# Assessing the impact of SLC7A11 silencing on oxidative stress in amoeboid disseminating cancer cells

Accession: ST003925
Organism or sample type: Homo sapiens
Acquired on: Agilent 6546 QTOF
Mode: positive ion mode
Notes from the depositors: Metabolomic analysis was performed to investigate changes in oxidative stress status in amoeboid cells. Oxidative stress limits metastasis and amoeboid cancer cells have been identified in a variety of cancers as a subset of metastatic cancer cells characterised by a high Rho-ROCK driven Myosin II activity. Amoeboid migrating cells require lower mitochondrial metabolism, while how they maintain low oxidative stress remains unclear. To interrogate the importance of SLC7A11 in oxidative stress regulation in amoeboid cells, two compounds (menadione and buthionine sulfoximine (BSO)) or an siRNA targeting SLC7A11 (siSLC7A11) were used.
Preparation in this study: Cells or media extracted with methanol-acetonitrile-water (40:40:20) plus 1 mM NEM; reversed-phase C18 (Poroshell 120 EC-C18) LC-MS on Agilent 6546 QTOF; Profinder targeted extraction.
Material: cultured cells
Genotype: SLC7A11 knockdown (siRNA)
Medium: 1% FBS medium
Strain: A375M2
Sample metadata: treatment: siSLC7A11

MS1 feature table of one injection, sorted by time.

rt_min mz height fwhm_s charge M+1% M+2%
18.60 609.331 1.8e4 6 1 33 -
18.60 590.317 5.2e3 7 - - -
18.62 786.595 6.6e3 47 - - -
18.62 495.217 5.9e3 4 - - -
18.62 413.238 5.4e3 25 - - -
18.63 360.360 1.2e4 4 - - -
18.63 519.348 8.1e3 6 - - -
18.63 550.289 6.8e3 6 - - -
18.63 508.373 6.6e3 38 - - -
18.63 429.164 5.2e3 6 - - -
18.65 353.134 1.3e4 6 - - -
18.65 346.345 8.9e3 4 - - -
18.65 548.292 6.4e3 27 - - -
18.65 528.304 6.4e3 5 - - -
18.67 150.026 1.7e4 53 1 18 -
18.67 359.238 1.2e4 7 1 27 -
18.67 570.275 6.8e3 12 - - -
18.67 599.234 6.3e3 4 - - -
18.67 569.379 5.4e3 27 1 52 -
18.67 592.259 4.6e3 9 1 50 -
18.67 739.474 4.5e3 8 - - -
18.68 530.354 6.0e3 45 - - -
18.68 573.168 5.6e3 5 - - -
18.68 280.161 4.7e3 48 - - -
18.70 930.672 1.8e4 34 1 30 -
18.70 209.152 1.2e4 7 - - -
18.70 475.321 1.2e4 10 1 39 -
18.70 340.391 8.8e3 4 - - -
18.70 393.289 5.6e3 40 - - -
18.72 149.030 1.3e4 69 - - -
18.72 416.370 8.4e3 7 1 38 -
18.72 526.309 5.6e3 29 - - -
18.72 301.151 5.4e3 11 - - -
18.73 695.450 7.1e3 7 1 30 -
18.73 309.324 6.7e3 6 - - -
18.73 456.318 5.3e3 60 - - -
18.75 431.295 1.3e4 7 1 37 -
18.75 436.339 1.3e4 30 1 39 -
18.75 226.950 9.8e3 82 - - -
18.77 387.269 1.3e4 7 1 30 -
